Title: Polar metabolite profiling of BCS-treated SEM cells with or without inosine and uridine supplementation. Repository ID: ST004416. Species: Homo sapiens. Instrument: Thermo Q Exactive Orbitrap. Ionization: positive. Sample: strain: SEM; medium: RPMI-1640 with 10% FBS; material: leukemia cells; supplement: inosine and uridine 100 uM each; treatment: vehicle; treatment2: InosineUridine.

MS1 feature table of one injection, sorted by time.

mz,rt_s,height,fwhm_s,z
387.033,624,1.8e5,23,-
243.026,624,8.7e4,12,-
328.109,624,6.4e4,97,-
178.071,624,4.7e4,8,-
247.988,625,6.6e4,38,-
271.226,625,5.0e4,18,-
247.056,626,1.7e5,15,-
249.071,628,1.1e5,14,-
458.307,628,6.0e4,163,-
233.065,628,4.9e4,8,-
391.044,629,1.9e5,21,-
319.113,629,1.5e5,16,-
164.128,629,9.3e4,73,-
485.053,629,7.8e4,15,-
406.059,629,7.0e4,18,-
213.123,629,5.5e4,9,-
375.053,629,5.5e4,25,-
205.082,630,1.0e5,14,-
463.070,630,8.2e4,42,-
463.089,630,7.5e4,8,-
216.196,630,5.9e4,139,-
781.957,630,5.8e4,25,-
548.504,630,5.7e4,18,-
431.079,630,5.7e4,49,-
234.061,630,5.5e4,15,-
130.086,630,4.6e4,13,-
360.113,631,6.4e5,16,1
307.066,631,4.3e5,15,1
329.048,631,8.8e4,38,-
526.432,631,8.5e4,133,-
172.061,631,7.3e4,16,-
283.175,631,6.7e4,169,-
280.100,631,6.3e4,122,-
524.125,631,6.3e4,11,-
269.211,631,6.0e4,13,-
227.128,631,5.5e4,21,-
158.118,631,5.2e4,12,-
304.033,631,5.0e4,28,-
461.002,631,4.4e4,11,-
381.042,632,2.4e5,15,-
158.045,632,8.5e4,25,-
391.086,632,6.0e4,9,-
312.126,632,5.6e4,14,-
203.062,632,5.5e4,9,-
269.077,632,5.1e4,7,-
161.096,632,5.0e4,13,-
214.032,633,9.4e4,59,-
350.156,633,6.9e4,13,-
182.081,633,6.0e4,52,-
173.133,633,5.3e4,20,-
237.170,633,5.0e4,16,-
435.075,633,3.9e4,14,-
243.144,635,2.1e5,18,-
287.087,635,1.3e5,16,-
470.114,635,1.2e5,24,-
484.277,635,1.0e5,18,-
308.988,635,4.0e4,8,-
631.170,636,1.2e5,11,-
343.053,637,4.4e5,14,1
475.069,637,1.3e5,21,-
88.039,637,6.6e4,33,-
498.971,637,5.8e4,24,-
368.315,637,5.4e4,16,-
665.464,637,5.2e4,12,-
790.621,637,5.1e4,45,-
403.118,637,4.2e4,9,-
363.150,638,1.4e5,16,-
451.119,638,5.6e4,12,-
294.115,638,5.6e4,44,-
247.088,638,5.4e4,18,-
419.113,638,5.1e4,22,-
174.113,638,4.9e4,8,-
196.061,638,4.8e4,13,-
196.982,639,9.7e4,35,-
154.086,639,5.8e4,147,-
135.102,639,5.6e4,25,-
256.227,639,4.7e4,9,-
450.018,639,4.6e4,22,-
165.018,639,4.3e4,13,-
139.075,639,4.2e4,29,-
462.992,640,3.9e5,35,-
404.025,640,1.8e5,26,-
267.084,640,1.2e5,19,-
461.996,640,1.1e5,34,-
253.996,640,5.4e4,13,-
263.050,640,5.4e4,13,-
461.015,640,5.3e4,11,-
265.055,640,4.6e4,6,-
447.347,640,4.4e4,15,-
185.092,642,2.0e5,5,-
172.097,642,5.5e4,24,-
482.997,643,2.9e5,32,-
408.006,643,1.0e5,29,-
162.998,643,6.0e4,36,-
417.064,643,5.1e4,37,-
412.962,644,1.0e5,31,-
299.037,644,7.6e4,33,-
463.996,644,6.7e4,32,-
295.051,644,5.7e4,25,-
269.211,644,5.0e4,119,-
254.084,644,4.7e4,40,-
356.966,644,4.5e4,13,-
379.027,644,3.6e4,11,-
333.988,645,5.5e4,15,-
234.061,645,4.7e4,36,-
227.212,645,4.7e4,15,-
330.029,646,3.2e5,34,-
334.984,646,1.9e5,26,-
290.146,646,6.1e4,12,-
429.087,646,4.9e4,11,-
409.059,648,7.7e4,13,-
113.023,648,4.0e4,6,-
238.038,649,9.8e4,18,-
340.080,649,8.9e4,11,-
404.103,649,6.7e4,13,-
158.118,649,4.2e4,12,-
354.336,650,4.1e5,5,-
278.087,650,3.9e5,5,-
88.112,650,2.5e5,111,-
232.081,650,2.1e5,7,-
319.077,650,1.9e5,30,-
303.082,650,1.5e5,18,-
415.028,650,1.4e5,29,-
239.066,650,1.2e5,6,-
129.066,650,9.1e4,65,-
141.066,650,8.5e4,39,-
248.983,650,8.3e4,47,-
126.055,650,8.0e4,123,-
518.257,650,8.0e4,101,-
256.227,650,7.5e4,68,-
570.457,650,7.5e4,95,-
291.082,650,7.2e4,13,-
206.066,650,6.6e4,37,-
354.083,650,6.4e4,12,-
144.138,650,6.2e4,103,-
118.090,650,6.1e4,9,-
266.087,650,6.0e4,25,-
72.081,650,5.9e4,27,-
353.324,650,5.8e4,44,-
100.076,650,5.8e4,82,-
614.483,650,5.7e4,8,-
118.065,650,5.7e4,117,-
237.170,650,5.5e4,7,-
142.050,650,5.3e4,17,-
161.096,650,5.2e4,9,-
399.144,650,5.2e4,11,-
245.065,650,4.9e4,18,-
213.123,650,4.4e4,13,-
329.033,651,7.7e4,34,-
450.066,651,7.1e4,32,-
350.959,651,5.8e4,22,-
392.062,651,4.3e4,21,-
189.051,651,4.3e4,15,-
426.124,651,4.3e4,11,-
372.942,652,7.6e4,36,-
349.016,652,6.3e4,15,-
337.329,652,6.2e4,91,-
212.106,652,4.8e4,32,-
334.046,652,4.8e4,13,-
364.098,653,2.5e5,12,-
746.098,653,2.0e5,14,1
740.010,653,1.1e5,15,-
427.099,653,1.1e5,24,-
432.055,653,7.5e4,28,-
477.369,653,7.3e4,110,-
449.035,653,6.9e4,15,-
761.991,653,6.5e4,8,-
157.170,653,4.9e4,20,-
254.211,653,4.6e4,89,-
254.108,653,3.9e4,6,-
160.133,653,3.7e4,8,-
291.032,655,2.6e5,13,-
303.032,655,2.2e5,14,-
328.087,655,1.7e5,15,-
444.079,655,6.3e4,9,-
147.080,655,5.8e4,161,-
101.060,655,4.8e4,12,-
447.347,655,4.5e4,100,-
233.027,656,1.9e5,17,-
338.071,656,1.5e5,25,-
174.998,656,1.5e5,18,-
193.008,656,6.0e4,20,-
351.054,656,5.2e4,7,-
507.098,657,8.0e4,27,-
359.059,657,7.2e4,51,-
485.013,657,7.1e4,12,-
191.143,657,5.0e4,22,-
264.054,657,4.5e4,21,-
368.082,657,4.5e4,6,-
211.019,658,1.3e5,15,-
81.045,658,7.1e4,215,-
529.080,658,6.8e4,15,-
184.133,658,3.7e4,50,-
229.046,659,1.2e5,19,-
255.008,659,8.3e4,19,-
400.089,659,5.5e4,14,-
199.170,659,4.1e4,30,-
307.077,661,4.9e5,12,1
613.158,661,6.3e4,12,-
212.087,661,5.5e4,83,-
147.029,661,5.4e4,45,-
237.170,661,4.3e4,8,-
186.149,661,4.1e4,17,-
250.988,661,3.7e4,24,-
170.093,662,4.5e5,61,-
190.035,662,3.1e5,93,-
225.072,662,2.7e5,91,-
269.038,662,8.7e4,18,-
263.050,662,7.8e4,37,-
590.089,662,6.3e4,14,-
197.023,662,5.0e4,11,-
246.001,662,4.9e4,32,-
118.090,662,3.4e4,14,-
366.066,663,4.8e5,19,1
619.166,663,2.4e5,13,1
156.991,663,2.0e5,14,-
228.975,663,1.5e5,13,-
236.051,663,1.1e5,15,-
270.002,663,9.6e4,14,-
158.986,663,9.0e4,13,-
124.041,663,7.6e4,26,-
388.048,663,7.3e4,21,-
264.047,663,6.6e4,81,-
117.113,663,5.6e4,14,-
159.157,663,4.9e4,116,-
139.988,663,4.9e4,10,-
167.107,663,4.4e4,171,-
213.123,663,3.7e4,6,-
322.076,664,5.9e5,18,1
82.014,664,1.1e5,19,-
259.093,664,8.5e4,13,-
230.971,664,7.6e4,11,-
115.964,664,7.0e4,12,-
310.087,664,6.8e4,11,-
157.989,664,6.1e4,13,-
247.088,664,4.8e4,19,-
403.118,664,3.7e4,10,-
176.055,664,3.6e4,12,-
160.133,664,3.6e4,7,-
195.025,665,3.7e5,14,1
125.038,665,1.1e5,24,-
506.257,665,5.3e4,177,-
271.997,665,5.2e4,5,-
134.966,665,5.1e4,10,-
174.113,665,5.0e4,73,-
448.232,665,4.7e4,36,-
681.482,665,4.6e4,92,-
461.207,665,4.4e4,8,-
199.015,665,4.3e4,5,-
467.996,665,4.3e4,7,-
277.103,666,2.5e5,13,-
175.144,666,9.1e4,21,-
166.065,666,5.5e4,17,-
137.071,666,4.0e4,13,-
248.076,668,1.4e5,14,-
263.054,668,7.3e4,75,-
227.128,668,4.0e4,62,-
254.108,668,3.9e4,43,-
270.059,668,3.9e4,10,-
158.118,668,3.8e4,8,-
168.066,669,5.3e4,75,-
165.018,669,4.8e4,41,-
101.060,669,4.6e4,7,-
196.060,669,3.8e4,8,-
614.482,670,4.4e4,24,-
396.199,670,4.1e4,20,-
118.091,670,4.0e4,12,-
173.133,670,3.7e4,38,-
99.055,670,3.4e4,15,-
75.100,670,3.2e4,6,-
203.150,671,3.7e5,26,1
245.077,671,2.1e5,13,-
184.082,671,6.1e4,8,-
432.043,671,4.7e4,10,-
88.022,671,4.1e4,26,-
291.252,671,3.8e4,23,-
172.097,671,3.8e4,8,-
263.087,672,4.5e5,14,1
340.027,672,2.8e5,102,-
249.071,672,2.1e5,13,-
427.087,672,2.0e5,19,-
164.103,672,8.7e4,57,-
184.067,672,6.1e4,7,-
455.021,672,5.6e4,14,-
415.028,672,4.6e4,15,-
156.138,672,4.3e4,112,-
170.081,672,3.9e4,13,-
627.940,672,3.7e4,10,-
411.113,674,8.6e4,21,-
333.022,674,5.6e4,13,-
294.116,674,5.0e4,135,-
163.148,674,4.7e4,70,-
183.965,674,4.7e4,12,-
418.961,674,4.6e4,8,-
242.211,674,4.2e4,31,-
322.017,674,4.1e4,8,-
167.034,674,3.9e4,12,-
272.185,674,3.6e4,19,-
312.092,675,2.6e5,18,-
433.039,675,1.9e5,15,-
262.888,675,1.5e5,12,-
183.029,675,1.2e5,19,-
409.077,675,9.5e4,25,-
438.221,675,5.2e4,118,-
278.861,675,5.1e4,5,-
548.504,675,4.5e4,31,-
216.159,675,3.9e4,18,-
274.274,675,3.8e4,11,-
533.388,675,3.7e4,24,-
239.128,675,3.6e4,11,-
191.164,675,3.6e4,6,-
410.073,676,3.7e5,35,1
215.081,676,8.5e4,49,-
368.082,676,5.0e4,8,-
271.095,676,3.6e4,8,-
277.055,677,1.4e5,19,-
305.268,677,5.2e4,52,-
274.055,677,4.7e4,12,-
139.075,677,4.1e4,61,-
383.217,677,3.7e4,11,-
367.094,677,3.2e4,12,-
207.061,678,4.4e4,38,-
175.123,678,3.6e4,21,-
288.196,680,5.7e4,13,-
206.067,680,4.6e4,14,-
364.098,681,2.2e5,15,-
365.082,681,2.1e5,17,-
212.106,681,4.7e4,7,-
810.598,681,4.5e4,48,-
237.170,681,4.5e4,13,-
752.513,681,3.9e4,44,-
260.185,681,3.9e4,13,-
240.142,681,3.9e4,35,-
734.568,681,3.7e4,10,-
470.114,681,3.6e4,13,-
267.195,681,3.5e4,24,-
502.244,682,6.0e4,109,-
486.109,682,5.2e4,17,-
241.154,682,4.5e4,35,-
238.089,682,4.3e4,90,-
251.047,682,4.3e4,64,-
577.414,682,4.2e4,63,-
287.039,682,4.2e4,15,-
317.049,683,3.7e5,31,1
444.031,683,1.9e5,29,-
256.030,683,1.8e5,18,-
289.980,683,8.6e4,18,-
524.956,683,8.4e4,25,-
698.971,683,6.9e4,13,-
348.056,683,6.4e4,43,-
335.061,683,5.8e4,23,-
291.976,683,5.4e4,11,-
98.984,683,4.4e4,45,-
461.207,683,4.2e4,17,-
101.060,683,3.7e4,39,-
297.056,684,2.1e5,18,1
528.927,684,1.6e5,25,1
97.029,684,9.5e4,19,-
621.938,684,8.7e4,25,-
331.007,684,7.8e4,17,-
370.097,684,5.4e4,23,-
626.894,684,5.2e4,23,-
213.094,684,4.2e4,29,-
307.077,686,6.7e5,15,1
389.032,686,5.6e5,19,1
523.972,686,5.1e5,18,1
506.960,686,3.3e5,42,-
990.915,686,1.0e5,13,-
569.953,686,1.0e5,25,-
184.065,686,8.0e4,18,-
564.998,686,7.8e4,20,-
269.029,686,7.4e4,24,-
230.990,686,5.6e4,15,-
185.071,686,5.2e4,45,-
435.219,686,5.1e4,60,-
352.087,686,4.4e4,21,-
333.002,686,3.9e4,8,-
137.096,686,3.3e4,21,-
716.982,687,5.8e4,18,-
388.254,687,5.6e4,52,-
191.143,687,5.1e4,61,-
212.105,687,4.6e4,33,-
537.192,687,4.3e4,51,-
137.071,687,3.7e4,16,-
286.055,687,3.7e4,13,-
118.082,687,3.6e4,99,-
357.042,688,1.7e5,30,-
405.007,688,1.4e5,20,-
356.082,688,1.3e5,44,-
97.027,688,8.2e4,18,-
184.065,688,7.0e4,30,-
236.998,688,5.1e4,21,-
561.968,688,4.7e4,16,-
455.102,688,4.7e4,30,-
528.941,689,1.6e5,24,-
522.933,689,5.0e4,24,-
422.035,689,4.8e4,25,-
370.331,689,4.1e4,18,-
432.280,689,4.1e4,20,-
991.917,689,3.5e4,11,-
